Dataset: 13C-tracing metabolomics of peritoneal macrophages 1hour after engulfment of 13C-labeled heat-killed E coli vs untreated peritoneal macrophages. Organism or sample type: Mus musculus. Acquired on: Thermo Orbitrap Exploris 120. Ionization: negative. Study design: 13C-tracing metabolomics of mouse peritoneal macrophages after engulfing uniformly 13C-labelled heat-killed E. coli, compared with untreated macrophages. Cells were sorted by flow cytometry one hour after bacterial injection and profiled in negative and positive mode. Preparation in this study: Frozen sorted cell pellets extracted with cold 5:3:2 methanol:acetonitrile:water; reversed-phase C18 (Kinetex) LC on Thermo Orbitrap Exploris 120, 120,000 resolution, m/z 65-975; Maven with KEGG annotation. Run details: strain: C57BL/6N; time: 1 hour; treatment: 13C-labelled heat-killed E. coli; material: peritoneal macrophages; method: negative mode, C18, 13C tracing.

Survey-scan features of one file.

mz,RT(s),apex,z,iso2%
281.176,122,4.2e5,-,-
792.577,122,4.1e5,-,-
791.565,122,3.7e5,-,-
237.150,122,3.5e5,-,-
373.223,122,3.3e5,-,-
449.312,122,2.8e5,-,-
216.169,122,2.6e5,-,-
513.271,122,2.4e5,-,-
864.575,122,2.3e5,-,-
439.273,122,2.0e5,-,-
389.331,122,1.9e5,-,-
483.260,122,1.8e5,-,-
814.559,122,1.8e5,-,-
425.218,122,1.7e5,-,-
209.118,122,1.2e5,-,-
347.208,122,4.2e5,-,-
327.254,122,3.3e5,-,-
315.218,122,3.0e5,-,-
808.513,122,2.9e5,-,-
437.267,122,2.8e5,-,-
764.544,122,2.0e5,-,-
527.286,122,2.0e5,-,-
867.595,122,1.9e5,-,-
275.223,122,1.6e5,-,-
390.277,122,1.5e5,-,-
573.292,122,1.5e5,-,-
314.242,122,1.4e5,-,-
271.192,122,8.5e5,1,-
473.403,122,7.5e5,1,-
224.028,122,7.4e5,-,-
844.608,122,4.9e5,-,-
327.218,122,4.7e5,-,-
945.509,122,3.0e5,-,-
405.268,122,2.3e5,-,-
431.265,122,1.9e5,-,-
774.528,122,1.8e5,-,-
201.113,122,1.7e5,-,-
601.323,122,1.5e5,-,-
389.237,122,1.3e5,-,-
295.086,122,1.3e5,-,-
245.176,122,1.3e5,-,-
444.142,122,1.3e5,-,-
585.328,122,8.1e5,1,-
758.498,122,4.6e5,1,-
357.123,122,3.3e5,-,-
793.579,122,2.1e5,-,-
447.260,122,1.8e5,-,-
353.234,122,1.7e5,-,-
543.318,122,1.4e5,-,-
453.250,122,1.3e5,-,-
445.187,123,2.9e5,-,-
444.198,123,1.1e5,-,-
191.071,123,8.3e5,-,-
958.517,123,5.5e5,-,-
93.021,123,2.5e5,-,-
761.517,123,6.1e5,-,-
499.291,123,1.8e5,-,-
471.296,123,1.7e5,-,-
519.281,123,1.6e5,-,-
213.113,123,1.4e5,-,-
363.203,123,1.4e5,-,-
745.558,123,1.3e5,-,-
845.675,123,1.3e5,-,-
229.145,124,7.1e5,-,-
429.180,124,6.6e5,-,-
305.176,124,6.1e5,-,-
357.228,124,4.3e5,-,-
163.076,124,3.5e5,-,-
311.117,124,3.4e5,-,-
443.265,124,3.3e5,-,-
191.108,124,2.7e5,-,-
946.011,124,2.5e5,2,-
403.252,124,2.4e5,-,-
87.045,124,1.6e5,-,-
944.504,124,1.6e5,-,-
375.309,124,1.5e5,-,-
489.270,124,1.3e5,-,-
395.244,124,9.3e5,-,-
371.138,124,5.9e5,-,-
473.218,124,3.6e5,-,-
101.061,124,2.1e5,-,-
517.302,124,2.1e5,-,-
778.560,124,2.0e5,-,-
297.244,124,1.5e5,-,-
728.560,124,1.2e5,-,-
777.548,124,1.1e5,-,-
503.250,124,1.1e5,-,-
443.142,124,6.4e5,-,-
443.196,124,6.2e5,-,-
959.019,124,6.0e5,2,-
389.296,124,5.3e5,-,-
811.532,124,5.0e5,-,-
399.239,124,4.6e5,-,-
223.134,124,3.7e5,-,-
501.307,124,2.4e5,-,-
369.228,124,2.2e5,-,-
785.516,124,1.6e5,-,-
231.087,124,1.2e5,-,-
419.283,124,4.2e5,-,-
287.186,124,4.0e5,-,-
866.591,124,3.0e5,-,-
868.607,124,2.9e5,-,-
455.266,124,2.7e5,-,-
515.286,124,2.5e5,-,-
427.270,124,2.2e5,-,-
804.612,124,2.1e5,-,-
403.270,124,1.6e5,-,-
725.532,124,1.5e5,-,-
951.509,124,1.2e5,-,-
790.561,125,7.4e5,-,-
195.139,125,6.1e5,-,-
830.592,125,2.1e5,-,-
764.545,125,2.0e5,-,-
571.312,125,1.7e5,-,-
557.333,125,1.6e5,-,-
261.985,125,1.4e5,-,-
97.328,125,3.4e5,-,-
776.544,125,2.8e5,-,-
447.171,125,2.3e5,-,-
528.273,125,2.0e5,-,-
255.088,125,1.3e5,-,-
816.576,125,5.9e5,-,-
295.192,125,3.2e5,-,-
173.118,125,1.7e5,-,-
271.155,125,1.6e5,-,-
497.168,125,1.6e5,-,-
515.323,125,1.6e5,-,-
734.497,125,1.4e5,-,-
718.530,125,1.3e5,-,-
890.590,125,1.3e5,-,-
297.207,125,6.9e5,-,-
389.322,125,6.8e5,-,-
207.139,125,5.0e5,-,-
445.200,125,2.5e5,-,-
390.276,125,1.4e5,-,-
357.247,126,4.9e5,-,-
787.926,126,1.9e5,-,-
967.017,126,1.4e5,-,-
442.328,126,1.3e5,-,-
169.123,126,5.9e5,-,-
369.265,126,3.4e5,-,-
845.611,126,3.2e5,-,-
383.244,126,2.6e5,-,-
118.927,126,2.0e5,-,-
309.207,126,1.9e5,-,-
351.217,126,1.9e5,-,-
820.600,126,1.8e5,-,-
805.579,126,1.7e5,-,-
869.610,126,1.6e5,-,-
83.025,126,1.6e5,-,-
213.113,126,1.6e5,-,-
330.265,126,7.3e5,1,-
464.315,126,4.9e5,-,-
449.174,126,4.1e5,-,-
817.580,126,3.1e5,-,-
457.281,126,3.1e5,-,-
371.066,126,2.7e5,-,-
413.255,126,2.6e5,-,-
390.295,126,1.4e5,-,-
857.675,126,1.1e5,-,-
762.507,127,2.5e5,-,-
375.278,127,2.2e5,-,-
343.231,127,1.2e5,-,-
383.175,127,9.6e5,-,-
415.270,127,2.8e5,-,-
443.301,127,1.7e5,-,-
639.378,127,1.6e5,-,-
85.029,127,1.6e5,-,-
325.166,127,1.5e5,-,-
217.108,127,1.3e5,-,-
203.092,127,1.2e5,-,-
329.233,127,7.7e5,1,-
419.152,127,6.7e5,-,-
167.144,127,5.8e5,-,-
355.249,127,3.7e5,-,-
631.516,127,3.2e5,-,-
137.892,127,2.0e5,-,-
555.318,127,1.6e5,-,-
312.823,127,1.3e5,-,-
375.203,127,1.1e5,-,-
541.429,127,1.1e5,-,-
561.401,127,8.4e5,1,-
243.160,127,6.1e5,-,-
97.328,127,4.5e5,-,-
253.181,127,4.2e5,-,-
565.396,127,3.0e5,-,-
367.249,127,2.7e5,-,-
429.286,127,2.5e5,-,-
154.064,127,2.4e5,-,-
541.304,127,2.2e5,-,-
407.283,127,1.9e5,-,-
523.294,127,1.9e5,-,-
515.286,127,1.6e5,-,-
367.161,128,6.8e5,-,-
447.172,128,3.5e5,-,-
359.263,128,3.0e5,-,-
501.398,128,2.5e5,-,-
365.233,128,2.1e5,-,-
839.563,128,2.0e5,-,-
311.223,128,9.2e5,1,-
